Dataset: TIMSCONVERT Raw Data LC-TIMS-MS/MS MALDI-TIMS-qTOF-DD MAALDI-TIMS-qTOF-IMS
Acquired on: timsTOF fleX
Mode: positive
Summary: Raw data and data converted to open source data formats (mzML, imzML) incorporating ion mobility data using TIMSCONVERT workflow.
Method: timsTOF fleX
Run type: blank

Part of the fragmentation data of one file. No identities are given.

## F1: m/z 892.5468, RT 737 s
105.072 [1.000], 892.539 [0.777], 892.544 [0.704], 133.089 [0.671], 892.534 [0.538], 105.070 [0.532], 892.548 [0.532], 225.129 [0.435], 147.082 [0.342], 884.564 [0.243]

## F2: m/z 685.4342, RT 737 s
685.439 [1.000], 685.435 [0.874], 121.108 [0.190], 685.431 [0.175], 313.275 [0.162], 153.097 [0.139], 385.180 [0.137], 413.293 [0.128], 155.072 [0.111], 97.102 [0.105]

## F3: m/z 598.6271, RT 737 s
598.631 [1.000], 598.635 [0.648], 598.628 [0.179], 268.309 [0.013], 296.329 [0.011], 268.304 [0.010], 536.294 [0.006], 506.563 [0.006], 506.584 [0.006]

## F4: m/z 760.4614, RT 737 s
105.072 [1.000], 760.468 [0.930], 760.463 [0.710], 760.459 [0.489], 105.070 [0.464], 760.455 [0.439], 105.074 [0.403], 133.089 [0.387], 133.087 [0.344], 105.067 [0.312]

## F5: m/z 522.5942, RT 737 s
522.600 [1.000], 521.647 [0.011], 522.091 [0.010]

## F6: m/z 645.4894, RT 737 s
645.494 [1.000], 645.498 [0.801], 645.490 [0.194], 514.404 [0.099], 643.488 [0.096], 371.170 [0.083], 177.117 [0.080], 229.147 [0.076], 130.161 [0.070], 227.132 [0.070]

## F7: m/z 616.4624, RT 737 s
616.471 [1.000], 616.467 [0.955], 133.087 [0.873], 191.029 [0.731], 398.253 [0.597], 501.100 [0.597], 177.125 [0.545], 309.194 [0.508], 597.495 [0.485], 309.191 [0.478]

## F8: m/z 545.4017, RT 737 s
545.404 [1.000], 545.401 [0.409], 545.408 [0.323], 545.397 [0.285], 543.443 [0.193], 372.282 [0.140], 526.284 [0.137], 211.137 [0.128], 371.170 [0.116], 466.415 [0.114]

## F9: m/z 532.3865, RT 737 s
532.393 [1.000], 516.369 [0.333], 515.365 [0.292], 219.121 [0.233], 365.236 [0.230], 100.083 [0.212], 97.065 [0.207], 147.080 [0.207], 160.986 [0.194], 471.339 [0.181]

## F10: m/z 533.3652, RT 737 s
533.367 [1.000], 533.370 [0.368], 533.363 [0.335], 533.359 [0.326], 177.113 [0.108], 121.066 [0.098], 454.233 [0.080], 201.246 [0.076], 117.093 [0.075], 351.295 [0.059]

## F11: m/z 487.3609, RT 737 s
487.365 [1.000], 487.361 [0.509], 472.331 [0.321], 471.336 [0.289], 429.296 [0.177], 383.163 [0.174], 471.332 [0.167], 487.368 [0.149], 471.339 [0.135], 181.127 [0.128]

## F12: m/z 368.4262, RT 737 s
368.429 [1.000], 368.426 [0.227], 285.299 [0.038], 198.189 [0.028], 240.236 [0.025]

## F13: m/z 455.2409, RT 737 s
455.244 [1.000], 455.241 [0.442], 142.940 [0.149], 357.172 [0.034], 142.938 [0.030]

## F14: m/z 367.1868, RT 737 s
142.940 [1.000], 326.353 [0.626], 367.189 [0.612], 321.286 [0.533], 97.102 [0.518], 123.119 [0.446], 332.310 [0.389], 279.270 [0.381], 333.281 [0.295], 349.296 [0.266]

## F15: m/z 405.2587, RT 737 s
325.272 [1.000], 325.278 [0.805], 326.276 [0.588], 186.045 [0.389], 147.121 [0.370], 153.074 [0.356], 369.224 [0.324], 323.204 [0.301], 375.261 [0.273], 100.114 [0.269]

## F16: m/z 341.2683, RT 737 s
341.268 [1.000], 341.271 [0.630], 341.265 [0.260], 322.295 [0.079], 319.083 [0.070], 302.083 [0.065], 113.072 [0.050], 140.112 [0.042]

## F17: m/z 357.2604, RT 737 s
357.265 [1.000], 338.262 [0.079], 256.823 [0.074], 299.209 [0.072], 99.099 [0.064]

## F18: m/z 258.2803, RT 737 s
258.281 [1.000], 241.276 [0.070], 240.270 [0.045]

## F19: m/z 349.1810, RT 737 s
349.183 [1.000], 349.178 [0.459], 349.181 [0.239], 229.922 [0.131], 98.920 [0.113], 304.116 [0.107], 234.007 [0.049], 272.903 [0.018]

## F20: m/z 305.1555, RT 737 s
305.159 [1.000], 138.908 [0.075], 182.892 [0.062], 184.887 [0.062], 204.899 [0.028]

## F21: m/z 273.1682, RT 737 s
273.172 [1.000], 273.169 [0.886], 273.166 [0.340], 273.192 [0.128], 272.193 [0.048]

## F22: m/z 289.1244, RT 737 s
289.126 [1.000], 249.165 [0.230], 187.983 [0.211], 257.102 [0.112], 144.085 [0.032], 149.994 [0.032]

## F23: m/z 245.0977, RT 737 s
245.105 [1.000], 245.103 [0.978], 245.100 [0.965], 245.142 [0.361], 245.137 [0.287], 245.088 [0.283], 245.140 [0.283]

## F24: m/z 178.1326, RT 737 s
178.136 [1.000], 178.134 [0.626], 107.075 [0.122], 109.104 [0.112], 137.108 [0.111], 97.076 [0.107], 108.079 [0.102], 108.080 [0.098], 116.052 [0.095], 149.109 [0.087]

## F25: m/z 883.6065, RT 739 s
101.060 [1.000], 101.061 [0.576], 786.556 [0.464], 785.546 [0.411], 173.121 [0.365], 785.554 [0.279], 881.610 [0.273], 102.065 [0.260], 123.081 [0.250], 883.615 [0.229]

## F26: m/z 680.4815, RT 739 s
663.459 [1.000], 663.447 [0.910], 663.451 [0.823], 663.463 [0.790], 664.461 [0.631], 664.453 [0.406], 664.457 [0.384], 663.475 [0.346], 663.455 [0.308], 665.467 [0.290]

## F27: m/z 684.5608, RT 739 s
684.562 [1.000], 684.558 [0.869], 684.571 [0.442], 684.566 [0.373], 133.089 [0.188], 123.119 [0.185], 186.114 [0.171], 133.085 [0.167], 100.112 [0.161], 97.102 [0.160]

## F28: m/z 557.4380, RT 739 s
557.438 [1.000], 557.435 [0.759], 557.442 [0.377], 441.296 [0.229], 441.306 [0.188], 557.431 [0.169], 557.446 [0.132], 140.905 [0.107], 443.307 [0.095], 140.963 [0.093]

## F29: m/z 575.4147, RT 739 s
575.415 [1.000], 575.423 [0.647], 559.395 [0.458], 559.384 [0.448], 105.078 [0.403], 121.068 [0.369], 497.432 [0.346], 559.391 [0.346], 559.388 [0.342], 265.163 [0.309]

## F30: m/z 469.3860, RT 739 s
469.389 [1.000], 469.392 [0.514], 469.386 [0.197], 114.057 [0.051], 140.118 [0.046], 316.196 [0.044], 216.163 [0.034], 368.383 [0.032], 212.005 [0.023], 403.349 [0.023]

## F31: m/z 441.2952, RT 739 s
441.300 [1.000], 441.296 [0.843], 441.293 [0.131], 315.163 [0.085], 372.166 [0.058], 315.160 [0.054], 315.166 [0.020], 394.226 [0.020], 381.346 [0.011], 336.224 [0.009]

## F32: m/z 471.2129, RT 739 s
471.219 [1.000], 471.216 [0.971], 118.124 [0.399], 271.154 [0.366], 469.317 [0.276], 265.166 [0.263], 471.212 [0.255], 355.129 [0.247], 455.325 [0.214], 285.187 [0.128]

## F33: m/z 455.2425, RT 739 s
455.244 [1.000], 455.248 [0.921], 455.241 [0.142], 142.942 [0.118], 142.940 [0.042], 245.194 [0.040], 142.938 [0.036], 387.226 [0.033], 413.270 [0.032], 437.351 [0.015]

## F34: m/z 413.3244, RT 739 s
413.328 [1.000], 165.094 [0.134], 133.092 [0.092], 112.088 [0.090], 371.161 [0.086], 206.122 [0.063], 319.224 [0.057], 372.169 [0.049], 373.179 [0.033], 394.370 [0.024]

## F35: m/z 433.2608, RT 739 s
353.303 [1.000], 353.306 [0.436], 354.311 [0.144], 354.308 [0.138], 354.305 [0.103], 355.308 [0.051]

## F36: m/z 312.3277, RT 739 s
312.328 [1.000], 312.331 [0.984], 312.325 [0.285], 102.092 [0.057], 128.108 [0.057], 109.086 [0.024]

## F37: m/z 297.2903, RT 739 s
297.293 [1.000], 297.290 [0.413], 186.226 [0.282], 153.091 [0.172], 111.118 [0.158], 297.287 [0.140], 240.231 [0.122], 256.271 [0.110], 268.265 [0.103], 254.287 [0.062]

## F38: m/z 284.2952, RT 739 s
284.297 [1.000], 284.299 [0.399], 100.082 [0.039], 100.077 [0.037], 95.085 [0.036], 128.108 [0.033], 268.302 [0.029]

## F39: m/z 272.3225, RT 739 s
272.326 [1.000], 272.323 [0.705], 272.321 [0.141], 187.224 [0.059], 100.114 [0.051], 187.241 [0.047]

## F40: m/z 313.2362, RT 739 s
313.236 [1.000], 313.239 [0.816], 313.233 [0.221], 256.142 [0.089], 137.133 [0.083]

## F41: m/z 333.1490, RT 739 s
333.151 [1.000], 333.148 [0.258], 107.968 [0.152], 160.982 [0.140], 259.115 [0.120], 192.030 [0.111], 288.007 [0.083], 98.920 [0.082], 218.936 [0.074], 135.067 [0.048]

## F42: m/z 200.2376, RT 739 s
200.238 [1.000], 200.241 [0.862], 116.146 [0.123], 116.144 [0.024]

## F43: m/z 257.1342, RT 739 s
257.137 [1.000], 225.027 [0.175], 257.135 [0.133], 198.999 [0.124], 196.983 [0.091], 200.975 [0.082], 198.997 [0.035]

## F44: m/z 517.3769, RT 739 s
517.375 [1.000], 517.372 [0.743], 111.083 [0.381], 118.124 [0.358], 118.126 [0.321], 379.199 [0.289], 118.123 [0.206], 482.378 [0.197], 459.283 [0.106], 515.357 [0.060]

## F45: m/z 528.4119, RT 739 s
528.411 [1.000], 511.387 [0.903], 411.217 [0.844], 511.390 [0.618], 471.219 [0.586], 473.214 [0.586], 512.395 [0.538], 162.993 [0.489], 411.220 [0.489], 528.418 [0.473]

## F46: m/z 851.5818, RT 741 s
851.592 [1.000], 851.578 [0.583], 199.138 [0.285], 849.592 [0.225], 146.152 [0.221], 447.289 [0.175], 422.230 [0.157], 133.065 [0.149], 127.002 [0.139], 849.711 [0.116]

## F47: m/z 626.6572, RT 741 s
626.663 [1.000], 534.597 [0.021]

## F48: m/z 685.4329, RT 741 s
685.439 [1.000], 685.431 [0.506], 685.427 [0.478], 685.435 [0.366], 331.285 [0.166], 111.048 [0.159], 385.183 [0.159], 666.475 [0.138], 468.410 [0.124], 683.537 [0.124]

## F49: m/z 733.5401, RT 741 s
733.544 [1.000], 733.539 [0.846], 733.548 [0.471], 733.535 [0.344], 733.531 [0.217], 731.585 [0.183], 416.234 [0.174], 172.209 [0.172], 731.576 [0.167], 416.244 [0.154]

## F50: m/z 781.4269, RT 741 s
781.432 [1.000], 781.423 [0.880], 781.427 [0.359], 101.061 [0.355], 779.432 [0.355], 781.436 [0.355], 781.419 [0.329], 349.189 [0.256], 147.082 [0.243], 156.080 [0.233]

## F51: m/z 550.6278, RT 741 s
550.631 [1.000], 550.628 [0.595], 550.635 [0.349], 548.564 [0.012], 298.345 [0.011]

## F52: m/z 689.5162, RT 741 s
689.520 [1.000], 689.516 [0.722], 689.525 [0.493], 171.103 [0.393], 689.512 [0.355], 653.459 [0.244], 653.464 [0.232], 609.463 [0.221], 139.110 [0.219], 415.235 [0.207]

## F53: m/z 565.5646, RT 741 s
565.568 [1.000], 565.560 [0.426], 281.294 [0.153], 309.327 [0.125], 310.309 [0.116], 282.289 [0.113], 130.161 [0.111], 327.345 [0.108], 200.236 [0.101], 282.305 [0.101]

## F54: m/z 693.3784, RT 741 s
693.381 [1.000], 693.385 [0.411], 693.372 [0.272], 691.377 [0.221], 693.377 [0.163], 691.372 [0.154], 671.396 [0.133], 111.046 [0.130], 160.135 [0.119], 155.069 [0.113]

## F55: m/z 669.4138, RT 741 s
101.061 [1.000], 669.419 [0.944], 669.423 [0.423], 173.118 [0.359], 666.434 [0.274], 650.433 [0.244], 105.070 [0.241], 477.248 [0.241], 173.121 [0.204], 666.475 [0.193]

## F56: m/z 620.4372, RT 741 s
163.078 [1.000], 135.122 [0.979], 96.923 [0.860], 618.465 [0.785], 133.089 [0.720], 314.168 [0.548], 520.323 [0.516], 620.436 [0.494], 603.408 [0.430], 402.271 [0.301]

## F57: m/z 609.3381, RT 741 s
609.342 [1.000], 607.386 [0.013], 116.893 [0.010]

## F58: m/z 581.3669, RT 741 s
581.370 [1.000], 581.367 [0.702], 581.374 [0.453], 581.363 [0.301], 581.359 [0.281], 455.248 [0.109], 171.068 [0.094], 411.217 [0.082], 149.136 [0.078], 112.056 [0.076]

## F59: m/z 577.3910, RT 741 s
577.392 [1.000], 577.396 [0.453], 577.388 [0.365], 577.399 [0.282], 577.384 [0.277], 107.129 [0.101], 575.426 [0.092], 411.217 [0.084], 173.083 [0.081], 493.141 [0.069]

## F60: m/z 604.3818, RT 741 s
604.387 [1.000], 177.132 [0.913], 163.076 [0.601], 263.165 [0.558], 207.105 [0.396], 121.068 [0.375], 264.171 [0.264], 475.231 [0.211], 476.241 [0.206], 531.307 [0.184]
